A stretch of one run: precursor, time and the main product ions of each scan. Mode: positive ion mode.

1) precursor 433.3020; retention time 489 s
MAIN PEAKS [> 20 %]: 281.100 / 247.020 / 228.997 / 211.999 / 200.010 / 197.014 / 194.994 / 178.998 / 174.999 / 164.967

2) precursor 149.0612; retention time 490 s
OTHER PEAKS [≤ 20 %]: 105.030
MAIN PEAKS [> 20 %]: 149.060

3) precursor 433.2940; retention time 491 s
MAIN PEAKS [> 20 %]: 431.268 / 247.008 / 233.998 / 231.026 / 229.003 / 216.999 / 213.011 / 210.997 / 198.963 / 197.013

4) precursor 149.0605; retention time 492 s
MAIN PEAKS [> 20 %]: 149.063 / 105.022

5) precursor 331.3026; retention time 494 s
OTHER PEAKS [≤ 20 %]: 292.294 / 271.275 / 101.057
MAIN PEAKS [> 20 %]: 288.092 / 191.107 / 177.116 / 149.066 / 100.123 / 99.065 / 95.018

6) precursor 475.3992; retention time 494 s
OTHER PEAKS [≤ 20 %]: 473.239 / 293.193 / 153.999 / 152.977 / 109.105
MAIN PEAKS [> 20 %]: 475.397 / 473.300 / 433.276 / 303.236 / 171.007

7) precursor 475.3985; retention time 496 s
MAIN PEAKS [> 20 %]: 434.308 / 391.318 / 391.288 / 337.111 / 239.109 / 223.107 / 162.090 / 155.018 / 115.003 / 113.095

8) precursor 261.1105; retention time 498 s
MAIN PEAKS [> 20 %]: 259.121 / 243.123 / 184.101

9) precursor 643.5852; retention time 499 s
OTHER PEAKS [≤ 20 %]: 583.379 / 393.309 / 389.253 / 207.077 / 155.005 / 152.996
MAIN PEAKS [> 20 %]: 643.593 / 392.307 / 391.314 / 171.015

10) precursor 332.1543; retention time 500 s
OTHER PEAKS [≤ 20 %]: 330.323 / 313.327 / 150.063
MAIN PEAKS [> 20 %]: 149.062

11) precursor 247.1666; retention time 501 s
OTHER PEAKS [≤ 20 %]: 218.141 / 213.029
MAIN PEAKS [> 20 %]: 206.132 / 148.091 / 124.090 / 124.072

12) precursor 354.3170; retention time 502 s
OTHER PEAKS [≤ 20 %]: 352.134 / 349.321 / 314.300 / 251.284 / 136.070 / 117.077
MAIN PEAKS [> 20 %]: 354.317 / 332.307 / 331.299 / 313.294

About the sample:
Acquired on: maXis
Study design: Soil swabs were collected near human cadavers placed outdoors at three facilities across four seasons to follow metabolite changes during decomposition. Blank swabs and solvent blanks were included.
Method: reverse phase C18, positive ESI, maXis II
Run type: blank
Dataset: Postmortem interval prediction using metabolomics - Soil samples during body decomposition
